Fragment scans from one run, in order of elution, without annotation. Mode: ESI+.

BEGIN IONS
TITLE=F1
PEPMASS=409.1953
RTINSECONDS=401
83.0859 47
89.0584 193
99.1166 49
130.1566 51
133.0827 198
169.1936 42
177.1111 39
213.2134 42
227.1667 49
228.0435 42
231.2101 44
239.1470 203
239.2410 39
240.1468 57
241.1532 44
257.2408 63
258.2444 61
302.2713 58
311.2834 39
315.2039 41
407.3350 259
409.1997 999
END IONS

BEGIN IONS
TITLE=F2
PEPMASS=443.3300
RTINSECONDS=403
93.0656 22
109.1010 21
144.0747 21
217.0737 26
273.2213 26
285.2464 21
295.1936 20
309.2762 186
310.2780 78
313.2043 69
314.2192 20
314.7627 21
315.1866 22
324.2861 23
331.2070 33
385.3517 28
403.1809 39
421.1931 73
422.1920 24
439.2110 42
440.2168 30
443.3322 999
END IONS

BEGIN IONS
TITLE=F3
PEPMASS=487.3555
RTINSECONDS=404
123.0434 30
188.1071 35
212.9508 29
232.1386 34
249.1626 29
271.2617 29
301.2091 29
313.2034 63
314.2089 41
317.1977 39
337.2009 30
348.3135 30
403.1777 69
405.1791 31
421.1932 115
422.2030 29
423.1926 29
427.1993 34
440.2126 31
453.8134 38
471.3068 40
487.3614 999
END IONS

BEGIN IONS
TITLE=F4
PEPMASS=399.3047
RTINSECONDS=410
89.0623 26
97.0982 32
99.0812 31
183.2153 23
273.1623 32
276.1109 24
281.1772 39
283.2634 27
295.1838 38
296.3047 38
311.2924 162
312.2935 28
323.2372 29
327.1888 25
339.2535 50
358.1689 27
369.1867 25
383.3076 25
393.1929 28
397.1982 51
397.2821 25
399.3070 999
END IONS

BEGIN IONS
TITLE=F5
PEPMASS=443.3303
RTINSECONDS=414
107.0899 19
133.0841 21
141.1562 21
178.1220 22
212.2162 25
215.1751 19
237.2200 20
259.0363 20
296.2038 20
311.2140 19
315.1024 23
333.1023 31
337.2551 22
371.2605 20
397.2040 28
398.1939 20
404.1934 22
409.2583 22
413.3273 21
441.2238 54
441.3169 35
443.3328 999
END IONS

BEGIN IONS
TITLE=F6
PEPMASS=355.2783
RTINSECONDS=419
90.9753 75
109.0972 50
129.0514 52
131.0897 50
147.0840 50
147.1178 48
163.1495 52
165.1603 51
171.1138 51
180.1814 57
233.7966 72
263.2474 51
278.1822 56
291.2686 49
303.2539 49
317.2189 49
331.3079 59
337.2766 151
338.3333 77
346.2216 72
353.3458 75
355.2819 999
END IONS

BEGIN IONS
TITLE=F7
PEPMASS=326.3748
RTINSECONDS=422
97.1004 41
107.0860 45
121.1022 64
123.1118 50
139.1068 43
149.1356 42
169.1694 48
194.0971 61
228.2308 58
247.2311 48
249.1783 47
266.2580 46
267.1960 76
272.1540 48
282.2769 47
294.8289 43
307.2588 50
308.2926 121
309.2730 144
311.2848 51
315.1982 43
326.3771 999
END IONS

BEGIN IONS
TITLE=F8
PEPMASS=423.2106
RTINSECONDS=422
89.0643 85
90.9791 65
98.1032 62
107.0818 81
133.1027 87
135.1102 69
216.9160 66
239.1581 87
245.2168 54
247.2437 74
273.0017 85
302.1978 97
339.2946 90
357.1383 57
359.3043 77
381.2086 171
381.2538 66
382.2182 76
390.7358 80
416.2424 69
421.3701 89
423.2137 999
END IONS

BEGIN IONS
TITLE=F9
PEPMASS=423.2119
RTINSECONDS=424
89.0577 182
127.1458 119
133.0820 158
171.1138 122
178.0240 120
180.9865 100
184.0949 98
215.0966 102
239.1516 303
240.1415 113
244.1179 111
247.0496 100
297.1848 124
309.2829 117
341.2859 126
351.3435 105
367.2855 98
381.1987 179
382.2143 182
404.3222 107
421.3508 295
423.2134 999
END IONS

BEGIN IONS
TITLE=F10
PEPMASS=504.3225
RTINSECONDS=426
90.9733 22
99.1189 23
102.0632 23
133.0911 24
135.1124 27
173.0980 28
247.1777 25
298.1597 23
330.7448 23
369.2407 21
375.2076 23
419.2726 22
458.2671 22
460.2931 25
462.2722 24
470.8786 23
476.1405 28
479.8304 25
501.3727 48
502.3419 33
502.3787 49
504.3269 999
END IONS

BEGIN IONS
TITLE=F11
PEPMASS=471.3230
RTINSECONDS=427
87.0398 115
89.0592 100
117.0913 109
127.1524 94
166.0981 101
177.1116 103
188.0997 119
217.1651 112
254.1397 89
274.1899 92
339.2100 144
339.2356 86
341.2731 101
344.3501 84
351.2014 98
376.2956 95
413.2953 87
442.6597 87
468.2823 87
468.7959 105
469.3148 481
471.3284 999
END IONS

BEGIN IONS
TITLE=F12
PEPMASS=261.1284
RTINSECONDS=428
82.0264 123
203.1364 105
245.1105 95
259.1660 84
261.1297 999
END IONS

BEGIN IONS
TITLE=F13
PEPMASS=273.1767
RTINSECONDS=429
108.0869 194
212.2131 155
213.2029 164
231.2135 151
233.0024 105
247.2305 125
253.0980 177
255.2302 138
273.1805 999
END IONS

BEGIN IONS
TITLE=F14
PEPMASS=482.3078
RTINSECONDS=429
89.0587 52
110.0678 51
119.0914 56
133.0826 46
211.1475 49
253.1075 56
258.0902 49
275.2053 50
286.2154 55
323.1404 56
336.7579 55
402.1669 51
405.3179 55
405.3622 66
441.2314 92
441.2698 49
443.2202 61
446.7762 52
479.3409 83
480.3537 54
480.4095 47
482.3104 999
END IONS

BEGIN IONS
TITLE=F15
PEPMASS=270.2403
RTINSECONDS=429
89.0584 62
95.0847 64
97.1012 64
109.1041 64
111.0778 75
111.1171 64
113.1301 61
123.1208 71
129.1325 63
135.0057 68
141.1561 83
159.1461 69
178.1749 68
185.1437 68
211.2049 466
212.2108 111
229.2150 999
230.2236 80
247.2257 282
247.2680 71
248.2316 96
251.2333 70
END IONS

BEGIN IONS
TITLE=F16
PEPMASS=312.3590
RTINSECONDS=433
95.0794 12
111.1190 11
143.1833 15
149.1358 15
159.9639 12
161.0961 13
178.9896 9
181.0243 10
183.1271 9
195.1387 10
195.1665 13
205.1874 8
247.2253 8
251.0610 8
267.1672 8
269.1030 7
269.2630 8
271.1540 12
277.2906 11
293.1819 11
310.7413 8
312.3633 999
END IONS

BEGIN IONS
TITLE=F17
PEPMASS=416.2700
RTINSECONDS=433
90.0647 26
111.1169 24
171.1219 30
171.9926 35
206.1607 35
283.2513 25
295.9891 31
306.2146 28
347.2645 25
348.2843 32
350.2370 27
355.3546 40
359.1729 24
361.1331 36
370.8803 31
376.2927 38
395.0206 36
398.2748 30
414.2715 26
414.3287 50
414.5030 32
416.2741 999
END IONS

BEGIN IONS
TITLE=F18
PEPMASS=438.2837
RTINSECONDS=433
135.0040 63
143.0690 56
151.0942 123
154.0957 57
161.1340 60
164.1519 48
184.0656 42
199.1234 55
303.1852 57
319.1863 55
323.2491 48
361.3421 57
367.2633 54
375.2857 42
385.7249 44
392.3038 58
398.2113 54
415.1881 43
429.2685 51
436.2125 60
436.3047 73
438.2882 999
END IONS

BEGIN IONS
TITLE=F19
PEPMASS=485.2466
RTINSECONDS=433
107.0903 45
145.0997 50
175.0732 45
249.0719 45
299.2302 43
321.2805 46
361.2780 54
374.2763 44
381.2953 69
405.2971 67
405.3829 79
406.2993 64
406.3384 44
406.3745 45
408.2985 43
408.3468 44
416.2594 54
416.2878 49
420.2238 44
482.8107 55
483.3077 46
485.2524 999
END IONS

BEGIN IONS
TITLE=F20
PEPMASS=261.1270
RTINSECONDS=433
163.1081 333
167.9836 396
178.8884 531
203.0661 369
203.1382 999
210.1000 387
222.1891 378
223.1127 468
229.1371 531
250.7773 513
END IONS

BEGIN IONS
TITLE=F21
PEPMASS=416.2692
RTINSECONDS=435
90.9716 44
99.0755 57
107.0881 44
111.1126 69
133.0867 44
150.1241 46
158.9634 63
179.1066 48
191.0812 44
273.2156 45
293.1774 52
297.2913 45
307.2634 46
311.3306 55
340.2560 48
379.3406 54
397.2978 46
399.2361 45
399.3633 51
414.2756 48
414.3256 44
416.2739 999
END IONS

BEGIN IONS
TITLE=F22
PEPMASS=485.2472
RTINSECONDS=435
79.8706 74
85.1012 95
111.0790 71
121.1018 71
142.9398 77
168.0969 71
174.0553 66
178.1118 90
195.1231 84
203.0290 70
211.0962 68
245.0736 78
278.8966 71
306.7368 69
405.2942 68
405.3563 322
407.3656 73
421.1866 77
439.1500 66
482.2779 82
483.3207 74
485.2507 999
END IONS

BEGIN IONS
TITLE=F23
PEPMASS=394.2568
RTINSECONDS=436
138.9096 444
139.0480 414
141.1635 370
174.1287 363
183.1456 392
203.0260 348
247.2342 392
261.1920 296
286.1689 385
296.1974 533
303.1776 474
313.1520 348
319.2177 318
348.2465 355
348.3319 355
350.1842 429
351.2464 400
353.1513 363
353.2560 363
356.1873 385
372.8983 303
394.2596 999
END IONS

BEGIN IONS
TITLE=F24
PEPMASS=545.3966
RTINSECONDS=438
144.0728 478
155.1077 400
189.0480 457
209.1546 450
227.1228 500
239.1618 493
242.9285 428
272.1224 442
272.1804 385
277.1013 485
277.1709 450
293.1760 535
295.2462 414
319.2251 400
335.2231 400
355.3204 506
411.2310 414
509.8308 435
542.3741 999
542.4401 392
543.3763 635
543.5876 464
END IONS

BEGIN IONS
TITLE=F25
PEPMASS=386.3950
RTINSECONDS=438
93.0736 121
148.9898 110
179.1758 110
224.2078 98
271.1372 102
278.1459 108
282.1767 95
310.3340 108
338.3411 238
338.3844 187
339.3419 112
339.3796 129
345.2223 108
347.2818 100
350.2217 153
350.3790 165
365.2023 106
368.3885 414
369.3851 274
370.2362 95
384.3068 104
386.3993 999
END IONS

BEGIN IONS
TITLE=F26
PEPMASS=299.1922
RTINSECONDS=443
95.0886 173
111.1142 133
122.1043 123
159.1310 161
168.1375 123
183.1665 95
187.0059 148
187.0413 73
217.1821 118
220.2150 138
233.1025 100
235.2405 68
239.2225 118
246.1456 158
256.2612 115
271.2212 125
271.7395 135
271.8609 43
273.2310 133
297.3279 156
299.1928 999
END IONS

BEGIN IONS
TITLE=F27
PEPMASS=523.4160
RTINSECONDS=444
89.0585 381
97.1003 155
117.0943 170
127.1478 241
133.0862 711
133.1089 256
133.1278 182
158.0911 194
177.1094 409
178.1174 268
245.1448 160
265.1598 389
285.2783 209
327.2011 477
328.2115 187
329.3028 212
387.2143 170
435.3677 209
501.7642 160
521.3285 160
521.3798 283
523.4177 999
END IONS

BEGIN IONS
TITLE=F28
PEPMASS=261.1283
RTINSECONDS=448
130.9987 73
194.0862 89
196.8046 29
203.1085 81
203.1368 70
207.1275 83
208.0594 60
217.1478 87
218.1344 86
232.0776 86
233.0792 94
236.0359 70
241.2069 105
244.0435 83
245.0500 81
259.1730 68
261.1293 999
END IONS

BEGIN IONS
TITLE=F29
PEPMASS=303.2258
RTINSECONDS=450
91.1254 86
97.0886 153
107.0654 132
123.1118 43
159.1943 67
191.0811 129
219.2085 180
224.1153 175
240.2279 145
241.1696 64
257.1422 102
283.2625 113
284.2935 24
299.1402 118
299.2022 107
303.2295 999
END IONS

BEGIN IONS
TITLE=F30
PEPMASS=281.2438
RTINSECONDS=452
83.0856 345
95.0877 430
98.0638 335
111.0838 367
111.1164 313
115.0746 298
127.1100 287
128.1030 414
141.1411 330
147.1131 377
149.1270 356
153.1237 292
155.1048 494
163.1472 335
169.1307 372
183.1377 313
191.1748 303
193.1612 446
199.1709 500
221.2305 340
263.2394 999
265.2530 579
END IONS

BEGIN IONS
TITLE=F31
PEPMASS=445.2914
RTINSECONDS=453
99.1172 45
105.0742 50
123.0524 42
176.1492 41
218.1580 52
237.2239 50
248.0959 43
257.0532 55
265.2253 59
280.6945 42
309.2379 40
325.2990 61
337.2014 48
346.8928 47
377.3009 41
379.2884 75
385.3574 42
427.4225 48
429.7339 41
443.3384 103
443.4190 49
445.2948 999
END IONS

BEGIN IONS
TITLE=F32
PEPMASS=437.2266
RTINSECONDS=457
107.0695 30
141.1612 27
145.0611 32
147.1130 53
152.9594 32
205.2013 32
250.1406 31
257.1773 30
283.2307 36
286.2802 35
289.0718 25
307.1900 28
326.2038 29
342.3037 32
401.2626 81
401.3583 29
401.7698 33
417.3350 28
421.3294 24
435.3070 31
435.3622 50
437.2315 999
END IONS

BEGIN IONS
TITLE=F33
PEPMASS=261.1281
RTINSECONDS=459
121.1060 80
135.0800 37
183.0001 60
219.1346 69
222.1738 58
245.2181 44
258.9356 28
261.1304 999
END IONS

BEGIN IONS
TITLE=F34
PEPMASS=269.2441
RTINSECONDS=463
85.0993 551
97.0631 439
97.0984 999
109.1024 508
113.0975 586
115.0724 439
122.1003 405
129.0876 637
135.1101 508
139.1117 405
149.1306 405
163.1433 439
163.1764 413
167.1467 396
181.1583 853
199.1687 413
229.2120 620
233.2273 491
234.2603 388
250.9407 422
251.2393 947
269.2435 612
END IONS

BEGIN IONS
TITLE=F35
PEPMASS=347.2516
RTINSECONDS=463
124.1186 43
134.0941 35
138.1390 44
171.1163 41
247.2405 32
251.1172 42
259.1695 39
289.2104 44
301.1779 25
302.2462 29
305.2430 52
325.3093 16
329.2121 31
340.8654 34
345.2076 43
345.2451 41
345.2927 35
345.3482 32
347.2547 999
END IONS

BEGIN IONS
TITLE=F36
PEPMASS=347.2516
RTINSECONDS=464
184.1623 37
194.7936 23
286.0914 39
289.1731 30
299.2777 41
301.2123 31
304.2596 42
311.7588 22
315.2156 52
343.2512 33
344.1064 21
345.2558 72
347.2566 999
END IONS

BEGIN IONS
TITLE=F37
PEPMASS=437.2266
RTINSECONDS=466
189.1545 71
193.1885 72
203.1733 75
301.2077 62
304.9751 61
312.9863 72
350.2324 61
360.2137 64
376.3110 80
378.3174 71
395.2794 109
396.3101 67
401.2701 71
402.0080 80
402.2914 84
407.2806 68
417.3513 62
422.3672 59
435.2747 61
435.3041 90
435.3437 59
437.2292 999
END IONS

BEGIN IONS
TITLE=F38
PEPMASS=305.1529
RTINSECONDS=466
298.3418 46
303.0596 46
303.2323 141
303.2583 100
305.1571 999
END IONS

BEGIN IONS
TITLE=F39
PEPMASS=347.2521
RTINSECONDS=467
233.2459 62
242.1191 57
280.8906 66
289.1560 44
305.0203 64
305.2427 70
307.1407 44
310.1232 58
318.3077 33
333.1415 6
345.1629 39
345.2456 53
347.2567 999
END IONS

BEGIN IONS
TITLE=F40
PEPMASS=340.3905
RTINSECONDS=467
83.0879 54
93.0773 54
97.0983 37
99.1169 63
125.1339 53
139.1442 46
157.1187 65
165.1627 40
200.0112 43
205.1982 58
209.1657 54
221.2224 43
269.2393 61
278.1753 52
280.2005 54
284.9008 39
289.0917 37
304.3151 51
307.6921 105
321.3116 49
324.2724 40
340.3940 999
END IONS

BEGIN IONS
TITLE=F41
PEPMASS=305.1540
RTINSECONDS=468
136.1159 76
163.1457 104
193.1553 102
212.2366 82
223.1596 82
259.1116 78
303.1704 110
303.3368 80
305.1570 999
END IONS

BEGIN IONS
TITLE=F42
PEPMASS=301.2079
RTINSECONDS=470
98.1014 135
107.0696 90
111.1127 164
114.1308 130
115.1366 135
125.0964 106
125.1320 114
196.1687 116
239.2298 114
240.2399 735
241.2433 164
242.2406 151
257.2470 106
258.2498 576
259.2549 193
261.1506 85
272.1412 169
276.2709 127
279.2560 130
285.0225 77
297.9749 95
301.2110 999
END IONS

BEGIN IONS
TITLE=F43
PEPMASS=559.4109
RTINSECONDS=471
213.1138 17
216.0672 16
233.0795 20
245.1394 17
249.1788 16
301.2122 521
302.1767 22
302.2158 60
303.2148 31
304.2119 16
305.1012 19
310.2819 19
349.2676 20
363.2846 17
392.2487 20
399.3241 17
485.3163 18
492.7610 24
525.3391 20
556.4453 19
557.3580 38
559.4191 999
END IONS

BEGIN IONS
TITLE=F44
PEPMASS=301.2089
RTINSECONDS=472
89.0700 80
97.0946 81
103.0772 93
239.2388 51
240.2370 67
240.7496 23
241.2516 49
258.2504 94
259.1088 24
259.2498 37
259.2818 67
276.2643 83
287.1497 80
299.0095 23
301.2101 999
END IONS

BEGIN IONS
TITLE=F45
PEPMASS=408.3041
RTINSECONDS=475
99.1173 283
107.0842 270
119.0867 248
137.1377 252
192.1367 248
195.1166 274
196.0351 296
206.1481 243
221.1769 787
249.1649 345
250.1731 597
251.1842 477
296.2907 248
338.3326 486
339.2264 385
339.2907 327
340.2974 261
341.2045 283
348.3232 345
350.3417 433
376.3194 407
406.3320 999
END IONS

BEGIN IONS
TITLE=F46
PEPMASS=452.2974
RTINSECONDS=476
90.0893 381
90.9756 533
95.0853 432
107.0863 643
113.1254 389
115.1069 914
131.0855 584
144.0731 474
214.1560 474
257.1429 432
261.3246 432
263.0358 466
265.2483 542
321.2130 440
339.2809 812
383.3124 999
384.3211 703
385.1782 440
391.3193 779
427.3654 423
450.3277 956
450.3954 457
END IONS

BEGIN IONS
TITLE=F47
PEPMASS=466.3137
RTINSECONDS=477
99.0797 86
132.9883 89
135.1198 77
191.1091 86
195.1361 76
214.2632 69
250.2514 70
265.9002 82
271.1509 79
283.1745 73
285.2312 75
298.3532 82
339.2233 77
340.2236 69
348.3292 87
356.7783 79
397.3582 84
407.3271 241
407.3825 76
425.3271 86
464.7762 104
466.3203 999
END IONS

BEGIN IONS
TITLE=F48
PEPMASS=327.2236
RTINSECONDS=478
95.0840 478
110.1059 378
121.0975 385
130.0938 478
135.1150 442
136.1233 342
138.1416 328
153.1263 371
179.1787 350
199.1402 478
247.2472 371
266.2538 999
267.2602 435
281.2585 371
282.2797 478
284.2704 393
285.2527 428
299.2578 464
300.2571 342
303.2892 342
308.1610 350
325.2660 335
END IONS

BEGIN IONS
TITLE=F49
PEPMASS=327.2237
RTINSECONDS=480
85.1011 106
97.1023 83
126.0932 71
128.1103 64
143.1378 75
146.0696 113
154.1375 81
155.1398 89
171.1398 77
173.1295 80
173.1767 77
192.1831 68
247.2436 80
249.2576 74
260.1349 71
261.1052 67
270.2497 89
284.2945 240
299.2556 68
311.2917 67
325.2685 109
327.2264 999
END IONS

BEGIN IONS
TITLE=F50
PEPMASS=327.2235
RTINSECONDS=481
83.0897 179
123.1182 120
129.9798 209
158.9580 145
164.1538 120
169.1457 142
187.9109 170
248.2393 112
256.2552 193
281.2473 117
283.2669 112
284.2936 338
285.1862 106
285.2872 167
286.2694 92
286.2997 154
289.1422 84
299.2518 142
311.2876 95
325.2477 123
325.2764 120
327.2266 999
END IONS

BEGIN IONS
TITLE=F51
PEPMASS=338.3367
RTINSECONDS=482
83.0851 999
97.1035 683
100.1162 544
111.1179 746
121.1017 519
127.0358 632
135.1171 544
137.1350 544
200.9443 455
241.1078 468
254.2557 708
258.7949 392
273.2517 405
274.2692 430
283.0967 557
297.0510 443
297.2980 569
297.9676 228
301.2817 417
303.3025 683
321.3030 569
325.1084 202
END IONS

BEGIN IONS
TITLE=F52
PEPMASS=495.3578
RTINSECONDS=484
171.1349 69
183.1028 75
195.0969 75
226.9459 118
243.2980 85
253.0421 82
293.1641 71
313.2794 75
379.2563 83
381.2820 86
422.2677 71
425.2897 101
429.2967 82
439.3089 107
491.2113 78
492.1425 71
492.4163 89
492.5536 71
492.6581 113
493.3169 153
493.3615 89
495.3614 999
END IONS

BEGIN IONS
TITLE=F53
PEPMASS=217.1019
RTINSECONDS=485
80.9520 64
81.0685 112
111.1124 79
133.1048 97
195.9925 85
217.1032 999
END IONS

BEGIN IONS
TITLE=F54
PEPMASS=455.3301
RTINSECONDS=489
137.1329 64
145.1021 64
151.1527 63
200.1330 64
201.0999 63
216.1434 79
219.1382 59
271.2196 82
347.2416 66
366.3982 68
375.3553 62
376.3469 64
381.2780 54
385.2394 54
389.9070 53
393.3611 67
412.7829 52
414.2782 63
423.3549 54
434.4546 57
453.4838 55
455.3349 999
END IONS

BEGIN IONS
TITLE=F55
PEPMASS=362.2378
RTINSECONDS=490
90.9761 114
97.1026 83
99.1133 130
133.0892 94
149.0265 102
158.9612 96
178.1652 102
190.0951 92
226.9520 210
227.0632 96
230.0630 87
247.1347 90
252.1566 112
293.2665 63
301.1960 83
315.2300 100
316.2491 83
341.2301 88
345.2381 75
360.0902 87
360.3130 79
362.2418 999
END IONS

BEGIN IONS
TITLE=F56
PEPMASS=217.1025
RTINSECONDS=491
82.9432 102
90.9755 221
148.9391 70
174.0924 123
177.0459 70
217.1050 999
END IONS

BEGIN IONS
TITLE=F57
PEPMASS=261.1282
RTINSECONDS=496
194.1193 61
203.1414 123
257.8448 20
261.1315 999
END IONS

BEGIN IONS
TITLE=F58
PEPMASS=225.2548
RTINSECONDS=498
85.0995 527
90.9755 999
99.1112 184
109.1057 142
113.1314 234
127.1437 318
141.1661 209
158.9630 472
160.9672 184
167.0587 251
169.2006 242
191.1061 205
211.0443 284
217.1186 121
END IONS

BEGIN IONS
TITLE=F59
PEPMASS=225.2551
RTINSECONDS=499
85.0983 713
86.1011 261
90.9782 248
99.1154 401
109.0973 369
113.1357 331
114.1371 274
141.1660 286
156.1803 280
158.9641 999
166.1723 229
169.2005 305
185.1280 382
200.9697 312
END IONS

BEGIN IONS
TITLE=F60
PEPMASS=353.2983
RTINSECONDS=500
99.0615 81
135.0845 107
143.9531 100
158.9581 63
192.0201 108
216.9202 187
217.9370 66
226.9544 97
272.1963 66
292.2575 71
295.2730 97
319.3063 63
320.2636 92
322.1470 60
331.3040 139
334.2030 66
337.3393 74
351.1774 73
351.2311 66
351.2816 97
351.3485 147
353.3000 999
END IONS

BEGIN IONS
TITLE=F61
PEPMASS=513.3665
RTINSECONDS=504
115.1097 586
117.0923 122
135.0827 110
173.1534 231
175.1355 127
185.1338 233
191.1585 133
214.1548 230
215.1233 116
226.9492 118
231.1964 255
233.1767 108
243.1728 370
272.1971 143
312.2201 122
369.2780 131
372.2476 114
375.2357 116
493.3223 149
511.3558 158
511.3956 149
513.3740 999
END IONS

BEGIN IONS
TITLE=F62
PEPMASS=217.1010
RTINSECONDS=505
80.9451 679
90.9774 905
105.0467 999
133.9308 603
215.0620 452
END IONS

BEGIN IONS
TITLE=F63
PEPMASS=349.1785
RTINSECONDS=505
123.1143 420
150.1340 724
172.0840 579
189.1714 767
195.1748 666
198.9353 999
277.1481 608
295.2363 651
302.2572 434
302.8041 680
303.3030 434
321.3085 521
331.3142 651
347.3045 536
END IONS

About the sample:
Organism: Homo sapiens
Acquired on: maXis
Run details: material: hand skin swab; time: 4 months after first collection (Time2); method: maXis Impact, ESI positive; extract: ethanol-water (1:1)
Study: Trace detection 10 volunteers 4 months later Time2
